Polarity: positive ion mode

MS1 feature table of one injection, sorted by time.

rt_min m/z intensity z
7.53 510.196 3.9e1 -
7.54 166.134 1.7e1 -
7.54 102.090 1.6e1 -
7.56 159.968 1.7e1 -
7.57 880.303 1.3e1 -
7.59 713.419 3.5e1 -
7.59 171.107 2.2e1 -
7.59 159.119 5.7e1 -
7.59 376.307 5.3e1 -
7.59 362.296 4.2e1 -
7.59 683.477 4.1e1 -
7.59 685.455 3.4e1 -
7.59 389.169 3.1e1 -
7.59 489.355 2.6e1 -
7.59 426.180 2.2e1 -
7.60 308.092 3.5e1 1
7.60 607.463 2.1e1 -
7.60 625.484 2.0e1 -
7.60 589.447 1.1e1 -
7.61 167.145 2.7e1 -
7.61 427.168 1.2e1 -
7.61 768.318 1.0e1 -
7.62 323.090 2.3e1 -
7.62 100.507 1.3e1 -
7.63 182.982 2.0e1 -
7.69 102.093 1.8e1 -
7.69 115.077 1.6e1 -
7.69 369.010 1.2e1 -
7.70 137.134 6.6e1 -
7.70 752.315 4.9e1 -
7.70 105.073 3.5e1 -
7.70 275.088 1.4e1 -
7.70 181.147 1.1e1 -
7.70 452.225 6.2e1 -
7.70 121.103 5.2e1 -
7.70 268.083 4.2e1 -
7.70 109.103 2.4e1 -
7.70 309.107 2.4e1 -
7.70 748.301 1.7e1 -
7.70 151.150 1.2e1 -
7.70 111.082 1.1e1 -
7.70 127.075 1.0e1 -
7.71 107.089 2.0e1 -
7.79 115.966 2.0e1 -
7.79 258.890 1.4e1 -
7.80 112.961 1.3e1 -
7.81 241.886 1.6e1 -
7.81 184.983 1.2e1 -
7.81 143.964 1.8e1 -
7.83 186.960 5.0e1 -
7.83 145.933 1.4e1 -
7.83 111.518 1.3e1 -
7.84 156.967 1.1e1 -
7.84 185.983 1.0e1 -
7.85 113.016 1.1e1 -
7.88 102.093 2.3e1 -
7.88 258.895 1.8e1 -
7.88 159.968 1.4e1 -
7.89 110.020 3.1e1 -
7.89 155.001 2.2e1 -
7.89 114.972 1.6e1 -
7.90 241.887 1.4e1 -
7.92 684.281 1.8e1 -
7.92 143.963 1.7e1 -
7.92 680.287 2.9e1 -
7.93 505.278 3.1e1 -
7.93 682.282 2.6e1 -
7.93 302.263 2.5e1 -
7.93 112.962 1.5e1 -
7.94 257.231 5.4e1 -
7.94 602.357 4.1e1 -
7.94 679.273 3.3e1 -
7.94 620.238 1.7e1 -
7.95 283.247 5.2e1 -
7.95 156.971 1.3e1 -
7.95 114.978 1.2e1 -
7.95 111.521 1.2e1 -
7.96 154.996 3.0e1 -
7.96 505.289 2.9e1 -
7.96 636.240 2.7e1 -
7.97 513.292 3.6e1 -
7.97 637.230 1.8e1 -
7.98 299.244 2.9e1 -
7.98 201.011 2.2e1 -
7.98 241.886 2.1e1 -
7.98 159.967 1.9e1 -
7.99 186.958 4.1e1 -
7.99 187.958 1.0e1 -
8.01 182.984 2.9e1 -
8.01 115.963 2.0e1 -
8.02 143.960 2.0e1 -
8.02 112.518 1.2e1 -
8.02 117.959 1.0e1 -
8.03 185.987 1.1e1 -
8.04 102.093 1.9e1 -
8.04 111.516 1.1e1 -
8.10 128.953 6.6e1 -
8.10 117.960 1.3e1 -
8.11 111.523 1.5e1 -
8.11 201.011 1.3e1 -
